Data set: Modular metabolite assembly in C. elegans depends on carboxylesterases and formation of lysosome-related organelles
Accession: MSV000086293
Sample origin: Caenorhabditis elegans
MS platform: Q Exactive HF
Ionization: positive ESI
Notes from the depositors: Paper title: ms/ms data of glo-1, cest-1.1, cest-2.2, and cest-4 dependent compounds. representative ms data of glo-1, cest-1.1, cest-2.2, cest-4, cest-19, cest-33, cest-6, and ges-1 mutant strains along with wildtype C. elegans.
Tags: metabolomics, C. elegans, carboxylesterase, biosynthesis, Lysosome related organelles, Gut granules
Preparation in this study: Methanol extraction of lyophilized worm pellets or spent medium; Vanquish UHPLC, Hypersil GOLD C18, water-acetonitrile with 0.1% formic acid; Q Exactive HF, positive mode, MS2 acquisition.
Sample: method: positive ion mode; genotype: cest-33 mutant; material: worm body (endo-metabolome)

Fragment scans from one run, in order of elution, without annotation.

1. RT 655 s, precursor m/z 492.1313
69.070:4 86.095:6 97.024:3 98.980:7 182.050:100 184.073:12 194.049:28 250.112:76 492.131:27

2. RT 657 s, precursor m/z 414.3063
59.049:27 86.095:5 87.042:8 89.058:100 129.089:4 147.102:39 184.073:9 205.143:9

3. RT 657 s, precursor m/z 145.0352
62.929:10 78.997:4 84.958:5 86.095:7 97.003:9 99.040:4 117.067:4 121.964:30 122.017:100 145.035:10

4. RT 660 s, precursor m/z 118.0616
53.039:8 58.065:94 59.073:100 62.077:5 72.081:11 91.052:4 95.046:6 100.108:14 118.062:40

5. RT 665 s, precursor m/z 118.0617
53.039:9 58.065:90 59.073:100 72.081:8 76.933:3 91.052:4 95.046:7 100.108:12 105.040:3 118.062:42

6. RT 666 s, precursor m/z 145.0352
60.987:4 62.929:13 78.997:3 84.958:5 86.095:9 97.003:8 99.040:5 103.950:3 104.003:4 117.066:5 121.963:34 122.017:100 130.077:3 140.030:3 145.035:11

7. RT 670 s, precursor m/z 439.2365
56.965:16 221.085:4 239.095:53 257.106:100 262.111:3 275.116:36 280.122:9 439.237:13

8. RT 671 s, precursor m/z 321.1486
56.965:21 71.952:4 86.095:3 103.049:4 121.062:15 184.073:3 221.085:4 239.095:51 257.106:100 257.165:3 262.111:4 275.117:38 280.122:14 298.133:4

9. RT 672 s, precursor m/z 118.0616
53.039:11 58.065:90 59.073:100 72.081:11 91.052:5 95.046:10 100.108:13 118.062:47

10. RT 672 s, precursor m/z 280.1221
56.965:42 71.952:7 72.960:4 85.027:4 118.062:33 221.085:5 239.095:66 257.106:100 262.112:5 275.116:37 280.122:11

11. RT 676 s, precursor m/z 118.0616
53.039:13 58.065:86 59.073:100 62.076:4 72.081:9 95.046:8 100.108:11 105.040:4 118.062:47

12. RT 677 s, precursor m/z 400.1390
60.081:3 70.065:5 72.081:4 81.033:4 81.069:3 85.027:8 86.095:16 91.052:4 104.102:5 118.062:84 121.026:100 124.998:8 130.064:6 139.039:11 160.076:13 184.073:37 198.091:3 226.086:9

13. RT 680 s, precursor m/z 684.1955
60.081:4 70.065:5 72.081:4 81.069:7 86.095:37 99.076:6 104.102:12 105.029:33 120.042:100 124.998:11 184.073:85 224.070:10 243.097:77 244.100:35 344.053:5 463.204:8 464.207:8 501.209:6

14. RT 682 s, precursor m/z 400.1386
64.978:5 70.065:16 72.081:6 79.054:5 83.085:5 84.080:13 85.027:7 86.095:49 91.052:5 93.066:5 95.082:7 104.102:8 105.065:5 118.062:13 120.078:5 121.026:19 124.998:18 184.073:100

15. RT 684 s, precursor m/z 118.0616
53.039:10 58.065:88 59.073:100 72.081:9 91.052:5 95.046:7 100.108:12 118.062:54

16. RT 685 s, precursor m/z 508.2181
55.055:6 60.081:8 70.065:6 81.069:7 84.080:12 86.095:39 104.102:12 111.004:6 120.042:72 124.936:26 124.998:14 138.055:9 142.948:17 184.073:100 185.077:5 209.117:76 227.128:14 508.225:8

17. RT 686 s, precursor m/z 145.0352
62.929:10 78.997:3 84.958:4 86.095:7 91.052:4 97.003:5 99.040:5 105.065:7 117.049:5 117.067:6 121.963:28 122.017:100 130.077:9 140.030:3 145.035:8

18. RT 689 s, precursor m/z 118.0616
53.039:7 58.065:89 59.073:100 62.077:6 72.081:9 91.052:5 95.046:7 100.108:16 118.062:36

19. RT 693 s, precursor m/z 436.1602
70.065:4 72.081:4 86.095:16 97.024:4 104.102:3 120.042:100 124.998:6 138.055:12 155.070:44 184.073:40 264.086:4 282.097:6

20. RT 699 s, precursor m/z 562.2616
70.065:3 72.081:2 84.080:3 86.095:14 91.052:3 105.029:3 120.042:4 124.998:6 136.076:9 137.071:4 184.073:33 276.084:13 309.167:4 310.185:3 327.191:6 328.194:7 388.137:5 562.262:100

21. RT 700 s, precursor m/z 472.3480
57.034:3 59.049:34 86.095:4 87.042:7 89.058:100 103.070:5 117.088:5 129.089:4 147.102:38 184.073:8 205.143:11

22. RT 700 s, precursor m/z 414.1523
72.081:2 83.048:3 86.095:7 89.058:4 118.062:3 124.998:2 135.041:13 141.052:63 144.044:32 153.052:2 162.055:6 184.037:4 184.073:16 253.105:14 274.107:3 296.089:44 314.100:7 414.152:100

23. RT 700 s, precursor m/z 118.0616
53.039:15 58.065:93 59.073:100 62.077:9 72.081:13 76.933:5 91.052:9 95.046:12 100.108:9 105.040:5 118.062:88

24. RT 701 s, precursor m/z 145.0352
62.929:15 78.997:4 84.958:4 86.095:5 97.003:10 99.040:4 105.065:3 117.066:6 121.963:42 122.016:100 128.105:3 140.030:3 145.035:14

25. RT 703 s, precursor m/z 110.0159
68.058:5 77.999:21 82.064:7 82.073:3 87.002:100 96.006:9

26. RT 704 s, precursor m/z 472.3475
57.034:3 59.049:24 81.069:3 87.042:7 89.058:100 102.086:16 103.070:4 103.089:3 129.089:4 147.102:34 184.073:5 205.143:9

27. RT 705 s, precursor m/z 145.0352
62.929:13 78.997:4 84.958:4 86.095:5 97.003:8 103.950:3 117.066:5 121.963:41 122.017:100 128.105:4 145.035:13

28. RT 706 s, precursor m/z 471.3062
62.060:4 81.069:9 84.080:7 102.086:100 123.114:12 128.105:4 184.170:3 471.306:26

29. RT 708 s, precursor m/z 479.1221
60.081:4 70.065:4 72.081:5 81.033:4 81.069:5 84.080:5 86.095:25 90.974:3 91.052:5 92.047:4 118.062:4 120.042:100 124.998:9 138.055:6 184.073:55 185.077:4 226.086:4 403.173:4

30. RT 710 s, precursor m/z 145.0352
62.929:12 78.997:3 84.958:5 86.095:8 97.003:6 99.040:4 103.950:3 105.065:4 117.066:5 121.963:41 122.017:100 128.105:4 145.035:13

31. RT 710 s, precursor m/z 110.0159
67.054:10 68.058:14 77.999:14 82.036:4 82.065:11 82.073:5 87.002:100 92.047:3 96.006:11

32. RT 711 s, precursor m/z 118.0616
53.039:7 58.065:90 59.073:100 62.076:4 62.077:3 72.081:9 91.052:4 95.046:7 100.108:13 118.062:37

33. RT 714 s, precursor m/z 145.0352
62.929:13 78.997:3 84.958:4 86.059:3 86.095:10 97.003:8 99.040:4 105.065:5 117.066:4 121.963:42 122.017:100 128.105:4 140.030:4 145.035:8

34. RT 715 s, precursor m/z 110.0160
67.054:4 68.058:6 77.999:18 82.064:9 82.073:4 87.002:100 92.047:5 96.006:10

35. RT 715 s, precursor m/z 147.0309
64.927:4 91.052:8 105.065:8 119.083:11 123.963:13 124.013:100 142.025:7 147.031:19

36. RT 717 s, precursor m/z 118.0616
53.039:10 58.065:83 59.073:100 72.081:11 74.097:4 91.051:5 95.046:6 100.108:12 118.062:38

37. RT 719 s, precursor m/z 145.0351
62.929:12 78.997:5 84.958:5 86.095:12 91.052:4 97.003:4 99.040:5 117.066:5 121.963:42 122.017:100 128.105:4 140.030:3 145.035:15

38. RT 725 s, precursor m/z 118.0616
53.039:10 58.065:81 59.073:100 62.076:4 72.081:10 95.046:5 100.108:13 118.062:37

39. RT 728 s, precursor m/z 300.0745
57.070:2 58.065:19 67.054:2 69.070:2 81.069:14 84.080:2 86.059:42 95.082:2 100.071:3 112.072:5 115.036:2 120.042:2 123.114:50 168.138:16 300.074:100

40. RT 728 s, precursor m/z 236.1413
56.050:5 57.070:4 81.069:3 84.958:7 96.018:11 123.114:6 136.052:76 142.123:100 180.079:3 230.957:3 236.141:75

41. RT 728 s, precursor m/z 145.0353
62.929:15 78.997:4 84.958:3 86.095:6 97.003:7 99.040:3 104.003:4 105.065:3 117.066:6 121.963:43 122.017:100 130.077:3 140.030:4 145.035:11

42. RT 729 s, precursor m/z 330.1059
62.060:1 85.027:3 86.031:2 87.031:1 117.054:2 148.022:11 183.092:8 185.071:1 213.048:7 214.056:29 294.204:3 297.126:1 330.106:100

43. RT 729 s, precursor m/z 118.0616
53.039:9 58.065:78 59.073:100 62.077:4 72.081:8 91.052:7 95.046:5 100.108:11 118.062:57

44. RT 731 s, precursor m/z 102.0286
56.050:6 56.965:100 57.070:6 58.066:93 59.073:4 60.045:10 60.081:4 70.013:19 72.081:4 74.060:23 74.097:18 79.018:58 84.080:5 85.027:5 87.066:40 88.021:23

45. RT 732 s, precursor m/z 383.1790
60.045:3 81.069:12 82.026:25 86.095:4 123.003:15 123.114:8 154.047:5 182.042:36 184.073:9 214.069:89 336.178:100 338.157:5 383.179:39

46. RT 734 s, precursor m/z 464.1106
81.033:4 86.095:3 97.024:5 105.029:100 109.024:6 118.062:19 127.037:4 130.064:5 154.065:3 156.081:3 172.076:3 184.073:6 198.091:6 208.076:4 226.086:17

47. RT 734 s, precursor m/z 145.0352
62.929:13 86.095:7 93.033:3 97.003:6 99.040:4 103.950:3 117.066:5 121.964:45 122.017:100 128.105:3 145.035:11

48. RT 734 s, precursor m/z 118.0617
53.039:9 58.065:87 59.073:100 72.081:8 91.052:5 95.046:6 100.108:13 105.040:3 118.062:45

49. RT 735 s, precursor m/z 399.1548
64.978:66 67.054:7 69.070:8 70.065:7 71.086:8 72.081:15 81.069:13 84.080:14 86.095:51 90.974:9 91.052:8 95.082:8 104.102:8 120.042:18 124.998:17 184.073:100 194.935:26 262.923:47

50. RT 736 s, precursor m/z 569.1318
53.039:3 78.034:5 81.033:3 105.029:100 106.024:35 118.062:4 124.038:31 166.050:18 330.037:19 354.097:4 452.074:6

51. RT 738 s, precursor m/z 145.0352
62.929:15 86.095:6 93.033:4 97.003:6 99.040:7 103.950:5 105.065:3 117.066:3 121.964:42 122.017:100 128.105:4 145.035:12

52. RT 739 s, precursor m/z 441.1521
69.034:2 72.081:2 84.080:2 86.095:10 90.974:4 93.066:3 119.047:61 124.998:3 184.073:20 305.100:27 357.131:2 441.152:100

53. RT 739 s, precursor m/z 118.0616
53.039:12 58.065:84 59.073:100 72.081:8 74.097:3 91.052:4 95.046:5 100.108:18 118.062:44

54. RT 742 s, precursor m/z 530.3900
57.034:5 59.049:35 86.095:3 87.042:8 89.058:100 103.070:5 117.088:5 129.089:4 147.102:37 184.073:9 205.144:11

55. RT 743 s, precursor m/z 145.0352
62.929:16 78.997:4 84.958:4 86.059:3 86.095:10 97.003:9 99.040:3 103.950:4 104.003:4 117.066:8 121.963:48 122.017:100 140.030:3 145.035:11

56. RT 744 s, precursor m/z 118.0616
53.039:8 58.065:90 59.073:100 72.081:10 91.052:4 95.046:5 100.108:14 118.062:32

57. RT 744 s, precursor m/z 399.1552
64.978:17 86.095:10 92.047:4 118.062:15 120.042:100 124.998:3 138.055:6 160.076:6 184.073:23 194.935:6 198.091:4 226.086:9 262.923:9

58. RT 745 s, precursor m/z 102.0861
56.050:1 56.965:21 57.070:1 58.065:19 59.073:1 60.045:2 60.081:1 70.013:3 72.045:1 72.081:1 74.060:5 74.097:4 79.018:13 84.080:1 85.027:1 87.066:8 88.021:7 102.086:100

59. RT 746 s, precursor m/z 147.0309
64.928:5 91.052:7 105.065:7 119.083:8 122.017:3 123.963:14 124.013:100 142.026:9 147.031:18

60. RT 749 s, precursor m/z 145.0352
62.929:17 78.997:5 84.958:4 86.059:4 86.095:10 93.033:4 97.003:7 98.999:3 99.040:4 103.950:5 104.003:3 105.065:4 117.066:6 121.964:58 122.017:100 145.035:14
